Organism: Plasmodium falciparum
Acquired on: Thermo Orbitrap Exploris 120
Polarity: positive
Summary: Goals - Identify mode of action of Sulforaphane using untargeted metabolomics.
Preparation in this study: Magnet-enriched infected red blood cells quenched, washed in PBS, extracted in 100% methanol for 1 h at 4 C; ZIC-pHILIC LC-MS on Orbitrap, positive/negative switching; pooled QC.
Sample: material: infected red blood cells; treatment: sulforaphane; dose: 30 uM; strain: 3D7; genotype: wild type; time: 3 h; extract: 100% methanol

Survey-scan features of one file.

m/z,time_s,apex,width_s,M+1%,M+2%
800.580,150,8.4e5,11,-,-
751.543,150,7.7e5,18,-,-
86.840,150,6.9e5,9,-,-
776.581,150,5.2e5,8,-,-
81.172,150,4.7e5,8,-,-
678.507,150,1.5e6,35,-,-
87.288,150,1.5e6,54,-,-
716.559,150,1.5e6,47,-,-
768.589,150,1.0e6,7,-,-
722.506,150,8.7e5,25,-,-
800.616,150,7.1e5,7,-,-
822.601,151,1.7e6,35,-,-
81.507,151,1.5e6,54,-,-
685.233,151,1.2e6,8,-,-
769.232,151,6.6e5,12,-,-
670.979,152,2.3e6,14,-,-
695.438,152,2.2e6,16,-,-
636.303,152,9.7e5,5,-,-
778.597,152,6.4e5,7,-,-
695.661,153,2.4e6,5,-,-
684.832,153,1.9e6,11,-,-
705.110,153,1.8e6,8,-,-
631.900,153,1.7e6,7,-,-
632.492,153,1.6e6,7,-,-
698.139,153,1.5e6,26,-,-
724.957,153,1.4e6,10,74,-
680.831,153,1.3e6,5,-,-
641.740,153,1.3e6,5,-,-
693.838,153,1.2e6,7,-,-
807.628,153,1.0e6,5,-,-
634.453,153,7.9e5,19,-,-
78.505,153,7.6e5,64,-,-
742.573,154,1.7e6,59,-,-
681.097,154,1.5e6,5,-,-
662.573,154,1.2e6,28,54,-
636.848,154,1.2e6,11,-,-
728.559,154,7.7e5,10,-,-
695.215,155,2.0e6,10,-,-
715.005,155,1.9e6,25,-,-
644.316,155,1.9e6,7,-,-
627.497,155,1.6e6,11,-,-
722.562,155,1.4e6,74,-,-
736.087,155,1.4e6,11,-,-
631.845,155,1.2e6,26,-,-
636.904,155,1.1e6,14,-,-
714.782,155,7.6e5,5,-,-
666.087,156,2.3e6,30,-,-
658.917,156,1.8e6,18,-,-
700.218,156,1.7e6,28,-,-
693.737,156,1.6e6,36,-,-
698.339,156,1.4e6,13,-,-
667.723,156,1.2e6,7,-,-
695.773,156,1.1e6,22,-,-
675.426,156,1.0e6,14,-,-
626.953,156,9.4e5,12,-,-
876.403,156,7.8e5,10,-,-
813.258,156,7.6e5,6,-,-
641.517,157,2.0e6,21,-,-
680.328,157,1.3e6,6,-,-
709.891,157,1.3e6,9,-,-
729.904,157,1.2e6,14,-,-
706.946,157,1.2e6,20,-,-
710.447,157,1.1e6,7,-,-
687.576,157,9.9e5,23,-,-
730.836,157,9.1e5,5,-,-
763.729,157,8.9e5,10,-,-
686.101,157,8.8e5,6,-,-
823.604,157,7.7e5,14,-,-
623.295,158,2.3e6,10,61,-
651.412,158,2.1e6,25,-,-
658.817,158,1.6e6,24,-,-
628.399,158,1.5e6,17,-,-
761.634,158,1.3e6,8,-,-
746.969,158,1.2e6,19,-,-
614.590,158,1.1e6,5,-,-
676.026,159,2.2e6,9,-,-
645.609,159,2.2e6,10,-,-
705.333,159,2.1e6,12,-,-
644.499,159,2.0e6,14,-,-
708.545,159,2.0e6,63,-,-
685.878,159,1.9e6,25,-,-
741.716,159,1.9e6,9,-,-
648.501,159,1.6e6,6,-,-
676.094,159,1.5e6,25,-,-
538.520,159,1.5e6,27,-,-
623.095,159,1.4e6,9,-,-
631.733,159,1.3e6,15,-,-
614.490,159,1.2e6,19,-,-
708.445,159,1.2e6,13,-,-
623.495,159,1.1e6,5,-,-
676.205,159,1.0e6,14,-,-
653.413,159,8.2e5,6,-,-
680.651,160,2.4e6,15,-,-
627.597,160,2.2e6,11,-,-
653.913,160,1.8e6,25,-,-
640.406,160,1.7e6,15,-,-
700.329,160,1.7e6,25,87,-
623.194,160,1.7e6,22,-,-
680.830,160,1.5e6,14,-,-
761.542,160,1.4e6,14,-,-
608.387,160,1.3e6,7,-,-
719.674,160,1.1e6,7,-,-
636.959,160,1.0e6,8,-,-
802.127,160,9.9e5,13,-,-
783.490,160,9.3e5,6,-,-
729.458,160,9.1e5,7,-,-
684.932,160,2.3e6,15,-,-
672.025,160,2.3e6,6,-,-
660.973,160,2.3e6,10,73,-
690.658,160,2.2e6,22,-,-
680.930,160,2.1e6,18,-,-
627.698,160,2.1e6,18,-,-
792.553,160,2.0e6,92,-,-
705.222,160,2.0e6,11,-,-
689.436,160,1.9e6,5,-,-
632.301,160,1.9e6,6,-,-
744.467,160,1.7e6,20,-,-
749.360,160,1.6e6,5,-,-
685.989,160,1.5e6,4,-,-
710.114,160,1.5e6,15,-,-
759.032,160,1.5e6,15,-,-
641.629,160,1.4e6,22,-,-
648.228,160,1.3e6,20,-,-
739.354,160,1.3e6,14,-,-
729.568,160,1.2e6,13,-,-
752.724,160,1.1e6,12,-,-
747.094,160,1.0e6,13,-,-
671.724,161,2.4e6,22,-,-
719.786,161,2.3e6,7,-,-
695.550,161,2.1e6,19,-,-
671.201,161,1.9e6,11,-,-
646.632,161,1.8e6,19,-,-
667.120,161,1.5e6,24,-,-
641.406,161,1.5e6,28,-,-
758.224,161,1.2e6,29,-,-
698.039,161,1.2e6,13,-,-
730.710,161,1.1e6,8,-,-
725.206,161,8.4e5,8,-,-
678.479,161,7.9e5,28,-,-
636.804,162,2.3e6,7,-,-
627.898,162,2.1e6,5,-,-
675.926,162,2.0e6,24,-,-
645.108,162,1.8e6,8,-,-
694.038,162,1.8e6,22,-,-
641.851,162,1.5e6,10,-,-
739.465,162,1.5e6,15,-,-
758.101,162,1.5e6,14,-,-
652.139,162,1.4e6,6,-,-
754.028,162,8.7e5,12,-,-
695.326,163,2.4e6,12,-,-
640.705,163,2.3e6,10,-,-
685.432,163,2.0e6,16,96,-
744.356,163,1.9e6,9,-,-
690.769,163,1.8e6,13,-,-
693.637,163,1.5e6,25,-,-
715.229,163,1.4e6,15,-,-
666.422,163,1.4e6,19,-,-
838.624,163,1.3e6,49,-,-
640.588,163,1.3e6,12,-,-
641.307,163,1.2e6,10,-,-
734.462,163,1.2e6,11,-,-
661.530,163,1.2e6,18,-,-
780.364,163,1.0e6,10,-,-
768.981,163,1.0e6,6,-,-
791.120,163,8.7e5,16,-,-
689.735,163,8.2e5,5,-,-
690.992,163,6.7e5,5,-,-
676.328,164,2.2e6,14,-,-
697.940,164,1.7e6,23,-,-
719.898,164,1.7e6,18,-,-
711.447,164,1.6e6,8,-,-
689.133,164,1.5e6,11,66,-
646.297,164,1.4e6,13,-,-
636.625,164,1.2e6,15,-,-
807.506,164,1.2e6,19,-,-
644.316,164,1.1e6,16,-,-
743.577,164,9.4e5,45,-,-
689.334,165,2.4e6,6,-,-
649.911,165,2.3e6,17,-,-
636.603,165,2.2e6,19,-,-
651.301,165,2.1e6,18,-,-
651.523,165,2.0e6,15,-,-
636.301,165,1.8e6,5,-,-
725.012,165,1.7e6,13,-,-
720.120,165,1.7e6,23,-,-
724.901,165,1.3e6,21,-,-
702.943,165,1.3e6,7,-,-
671.924,166,2.3e6,9,-,-
667.521,166,2.2e6,20,-,-
641.106,166,2.1e6,25,-,-
650.112,166,1.7e6,17,-,-
656.506,166,1.7e6,6,-,-
620.394,166,1.6e6,9,-,-
685.989,166,1.5e6,7,-,-
689.536,166,1.5e6,18,-,-
627.497,166,1.1e6,8,-,-
807.755,166,1.1e6,9,-,-
715.951,166,8.4e5,6,-,-
654.415,167,2.3e6,18,-,-
648.319,167,1.7e6,8,-,-
